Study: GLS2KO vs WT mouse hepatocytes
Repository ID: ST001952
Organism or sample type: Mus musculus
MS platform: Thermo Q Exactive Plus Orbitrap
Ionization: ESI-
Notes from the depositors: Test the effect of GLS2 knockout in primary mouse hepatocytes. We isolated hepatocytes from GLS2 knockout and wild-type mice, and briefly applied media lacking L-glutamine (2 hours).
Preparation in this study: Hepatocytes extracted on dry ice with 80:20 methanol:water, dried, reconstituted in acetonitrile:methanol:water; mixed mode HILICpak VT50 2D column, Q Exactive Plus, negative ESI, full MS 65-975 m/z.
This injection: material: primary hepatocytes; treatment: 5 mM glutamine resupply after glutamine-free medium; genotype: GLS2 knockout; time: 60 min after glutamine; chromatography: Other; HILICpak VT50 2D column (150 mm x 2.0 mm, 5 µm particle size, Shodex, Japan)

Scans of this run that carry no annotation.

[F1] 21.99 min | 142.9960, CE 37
75.0086:100%,82.8955:8%,116.0252:12%

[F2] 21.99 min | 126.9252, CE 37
126.9050:100%,127.0487:1%

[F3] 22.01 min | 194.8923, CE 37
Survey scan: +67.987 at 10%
126.9051:100%,194.8922:2%

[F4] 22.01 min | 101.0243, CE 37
84.9512:100%

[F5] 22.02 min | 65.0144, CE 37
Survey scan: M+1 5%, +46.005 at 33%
55.0051:1%,65.0145:100%

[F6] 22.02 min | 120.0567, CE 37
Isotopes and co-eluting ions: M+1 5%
50.7008:8%,52.1681:8%,59.4374:8%,64.2012:7%,67.2648:8%,68.7518:8%,74.2261:8%,105.0333:10%,120.0569:100%

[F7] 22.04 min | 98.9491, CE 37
82.9542:4%,98.9491:100%

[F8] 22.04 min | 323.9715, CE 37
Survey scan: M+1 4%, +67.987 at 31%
55.7916:5%,63.4460:5%,72.3757:8%,126.9052:100%,188.1102:5%,226.7314:5%

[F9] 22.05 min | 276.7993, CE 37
126.9051:100%,276.7995:90%

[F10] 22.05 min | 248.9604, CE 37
98.9490:100%,112.9856:5%,126.9050:12%

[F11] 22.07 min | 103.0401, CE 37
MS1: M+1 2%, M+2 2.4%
54.6454:4%,59.0137:100%,60.2606:4%,80.2947:3%,103.0404:17%

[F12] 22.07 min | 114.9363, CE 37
50.9798:5%,73.0410:7%,107.1129:6%,114.9363:100%

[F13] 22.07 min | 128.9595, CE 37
53.0636:93%,59.0134:90%,111.2252:100%

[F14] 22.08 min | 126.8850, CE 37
126.9051:100%

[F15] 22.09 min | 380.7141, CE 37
126.9051:100%,380.7147:14%

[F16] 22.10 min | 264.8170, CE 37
59.0868:6%,98.9489:100%,101.9129:5%,126.9050:59%,142.9503:6%,261.8740:6%,264.8160:7%

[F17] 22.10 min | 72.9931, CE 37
54.9411:100%,55.5994:86%

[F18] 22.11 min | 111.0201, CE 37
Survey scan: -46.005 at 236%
57.5929:44%,60.0041:50%,64.0194:56%,69.2240:40%,72.3568:100%,87.7926:42%,111.0196:48%

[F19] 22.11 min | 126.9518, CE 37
126.9051:100%

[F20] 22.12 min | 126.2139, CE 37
59.4449:27%,72.3582:61%,76.4271:30%,88.7410:28%,107.5872:29%,107.7537:30%,126.2147:100%

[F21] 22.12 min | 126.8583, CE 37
126.9050:100%,127.0496:1%

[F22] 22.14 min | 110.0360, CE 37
58.0298:100%,59.3555:62%,66.6512:63%,69.4709:62%,72.5754:96%,92.1097:78%

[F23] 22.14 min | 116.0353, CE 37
51.0337:7%,57.7172:7%,80.1232:7%,89.0146:100%,95.7744:8%,111.5418:7%

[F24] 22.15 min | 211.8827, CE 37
61.9882:3%,126.9051:100%,211.8821:7%

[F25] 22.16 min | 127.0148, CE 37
126.9051:100%,127.0493:1%

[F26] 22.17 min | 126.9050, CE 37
126.9051:100%,127.0476:1%

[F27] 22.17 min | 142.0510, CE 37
72.1829:67%,78.2039:71%,95.8114:85%,96.8521:62%,114.0563:100%,115.3553:70%

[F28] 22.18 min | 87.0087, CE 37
62.0126:87%,72.7192:98%,82.7507:100%

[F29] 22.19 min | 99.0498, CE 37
82.9542:100%

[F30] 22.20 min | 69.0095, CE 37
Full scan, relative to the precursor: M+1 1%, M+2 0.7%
53.5379:3%,57.6437:3%,65.0502:3%,69.0095:100%
